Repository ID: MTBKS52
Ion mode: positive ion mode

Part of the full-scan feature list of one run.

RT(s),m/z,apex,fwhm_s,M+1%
1059,809.832,3.6e1,9,-
1059,945.801,2.7e1,10,-
1059,786.779,2.7e1,6,-
1059,871.745,1.8e1,6,-
1060,674.631,8.3e1,4,-
1060,548.504,7.5e1,3,-
1060,591.539,6.5e1,5,-
1060,626.539,5.6e1,6,-
1060,611.601,5.3e1,3,-
1060,714.669,4.3e1,2,-
1060,1314.740,3.1e1,7,-
1060,652.640,8.0e1,3,-
1060,579.540,7.1e1,12,-
1060,537.904,3.7e1,6,-
1060,338.328,3.3e1,7,-
1060,1074.736,3.2e1,7,-
1060,841.774,2.2e1,3,-
1060,294.933,1.9e1,4,-
1060,583.453,1.8e1,4,-
1060,107.963,1.5e1,6,-
1061,265.955,8.0e1,16,-
1061,678.655,7.4e1,6,-
1061,629.553,5.8e1,6,-
1061,721.583,5.5e1,3,-
1061,469.911,4.7e1,3,-
1061,673.871,4.1e1,9,-
1061,1006.741,3.7e1,8,-
1061,694.483,3.5e1,5,-
1061,514.514,2.9e1,5,-
1061,742.710,2.7e1,3,-
1061,711.605,2.4e1,5,-
1061,727.653,2.0e1,5,-
1061,563.512,6.2e1,11,-
1061,577.527,5.8e1,4,-
1061,569.574,4.1e1,9,-
1061,421.321,3.6e1,3,-
1061,697.621,3.0e1,6,-
1062,690.664,8.3e1,7,-
1062,631.576,7.4e1,5,-
1062,704.679,6.9e1,8,-
1062,656.597,6.5e1,3,-
1062,561.491,5.5e1,7,-
1062,575.520,5.5e1,3,-
1062,671.596,5.4e1,7,-
1062,546.487,5.2e1,11,-
1062,682.592,4.2e1,4,-
1062,613.524,4.1e1,6,-
1062,758.707,2.8e1,5,-
1062,713.642,2.8e1,7,-
1062,129.986,2.8e1,5,-
1062,497.474,2.7e1,8,-
1062,573.503,5.1e1,10,-
1062,675.640,4.8e1,3,-
1062,555.556,3.9e1,6,-
1062,626.522,3.1e1,4,-
1063,524.503,7.2e1,14,-
1063,645.592,6.5e1,13,-
1063,534.488,5.8e1,5,-
1063,496.476,4.9e1,3,-
1063,512.506,4.8e1,7,-
1063,599.508,4.7e1,5,-
1063,546.477,4.2e1,5,-
1063,741.847,4.2e1,12,-
1063,527.514,3.4e1,7,-
1063,923.785,2.4e1,8,-
1063,762.690,2.0e1,5,-
1064,649.615,7.6e1,8,-
1064,692.679,6.4e1,6,-
1064,560.502,6.2e1,9,-
1064,677.644,5.5e1,4,-
1064,587.509,5.5e1,17,-
1064,586.514,5.1e1,6,-
1064,508.475,4.1e1,4,-
1064,519.460,2.7e1,5,-
1064,513.502,2.5e1,5,-
1064,589.536,7.9e1,5,-
1064,601.532,5.2e1,4,-
1064,478.424,2.5e1,4,-
1065,680.654,6.2e1,4,-
1065,643.570,6.2e1,4,-
1065,673.618,5.8e1,9,-
1065,700.645,5.8e1,5,-
1065,532.467,4.5e1,15,-
1065,525.509,4.5e1,6,-
1065,570.585,4.4e1,4,-
1065,701.636,4.3e1,5,-
1065,496.471,3.8e1,4,-
1065,511.489,3.1e1,10,-
1065,480.432,2.9e1,4,-
1065,616.566,8.2e1,6,-
1065,659.602,7.1e1,7,-
1065,670.612,6.9e1,4,-
1065,115.083,6.8e1,46,-
1065,642.574,6.4e1,8,-
1065,549.500,6.2e1,9,-
1065,510.489,5.6e1,3,-
1065,583.577,5.2e1,7,-
1065,685.619,3.7e1,14,-
1065,507.457,3.7e1,6,-
1065,531.436,3.6e1,3,-
1065,515.870,1.7e1,5,-
1065,599.625,1.6e1,5,-
1066,593.556,7.7e1,3,-
1066,536.500,7.6e1,14,-
1066,567.549,7.6e1,8,-
1066,591.541,7.6e1,3,-
1066,600.533,6.4e1,16,-
1066,614.548,6.2e1,8,-
1066,698.637,5.8e1,9,-
1066,534.484,5.8e1,3,-
1066,716.687,5.5e1,6,-
1066,684.622,5.0e1,4,-
1066,669.583,4.7e1,7,-
1066,687.641,4.3e1,6,-
1066,699.630,4.1e1,5,-
1066,406.318,3.6e1,10,-
1066,738.684,3.1e1,3,-
1066,530.457,2.8e1,4,-
1066,490.426,2.3e1,9,-
1066,661.618,7.9e1,3,-
1066,588.526,7.6e1,4,-
1066,603.539,7.1e1,4,-
1066,565.532,7.1e1,3,-
1066,577.531,7.0e1,6,-
1066,522.487,7.0e1,14,-
1066,614.538,7.0e1,13,-
1066,537.498,5.6e1,6,-
1066,539.512,5.3e1,7,-
1066,713.635,2.9e1,4,-
1066,663.426,2.9e1,4,-
1066,243.937,2.2e1,4,-
1067,688.656,7.6e1,4,57
1067,631.562,7.2e1,5,-
1067,651.642,6.1e1,7,-
1067,506.455,3.7e1,14,-
1067,938.745,2.4e1,2,-
1068,605.559,7.6e1,8,-
1068,572.503,5.5e1,5,-
1068,556.557,4.5e1,3,-
1068,570.464,2.8e1,3,-
1068,528.830,2.3e1,4,-
1069,107.963,3.2e1,4,-
1069,190.977,8.1e1,2,-
1069,102.504,8.0e1,2,-
1069,304.880,7.7e1,3,-
1069,152.951,5.3e1,2,-
1069,254.852,4.8e1,2,-
1070,463.791,4.2e1,4,-
1070,342.808,3.7e1,3,-
1070,201.971,7.3e1,3,-
1070,138.973,6.5e1,3,-
1070,140.953,6.4e1,3,-
1070,592.631,4.4e1,3,-
1071,301.887,3.2e1,4,-
1071,112.957,6.4e1,3,-
1071,358.803,6.0e1,8,-
1071,391.777,3.1e1,4,-
1071,356.814,2.1e1,4,-
1072,370.826,4.2e1,6,-
1072,354.823,2.1e1,5,-
1072,127.963,2.0e1,4,-
1072,213.884,7.8e1,5,-
1072,446.705,2.5e1,4,-
1072,398.740,1.5e1,4,-
1073,239.885,7.2e1,5,-
1073,313.815,3.6e1,5,-
1073,124.952,2.7e1,6,-
1073,133.926,5.1e1,4,-
1073,174.953,4.7e1,4,-
1073,139.468,1.4e1,4,-
1074,293.852,4.8e1,5,-
1074,126.958,3.2e1,5,-
1074,292.861,1.5e1,5,-
1074,175.947,3.4e1,3,-
1075,156.963,6.6e1,6,-
1075,112.954,6.5e1,15,-
1075,359.804,1.6e1,3,-
1075,169.972,6.4e1,5,-
1075,453.771,5.8e1,3,-
1075,259.875,4.6e1,2,-
1075,263.863,3.5e1,4,-
1075,117.933,3.1e1,16,-
1075,129.953,2.1e1,7,-
1075,230.872,2.0e1,3,-
1076,114.964,7.7e1,25,-
1076,408.779,5.6e1,3,-
1076,139.960,4.5e1,5,-
1076,223.982,2.2e1,6,-
1076,151.949,2.5e1,6,-
1077,142.962,5.9e1,8,-
1077,184.967,3.6e1,4,-
1077,206.427,1.6e1,2,-
1077,223.905,2.7e1,3,-
1078,210.915,6.8e1,4,-
1078,235.946,2.1e1,4,-
1078,486.739,1.5e1,5,-
1078,147.964,7.4e1,10,-
1078,607.643,2.2e1,7,-
1078,127.453,2.1e1,9,-
1078,136.457,1.5e1,3,-
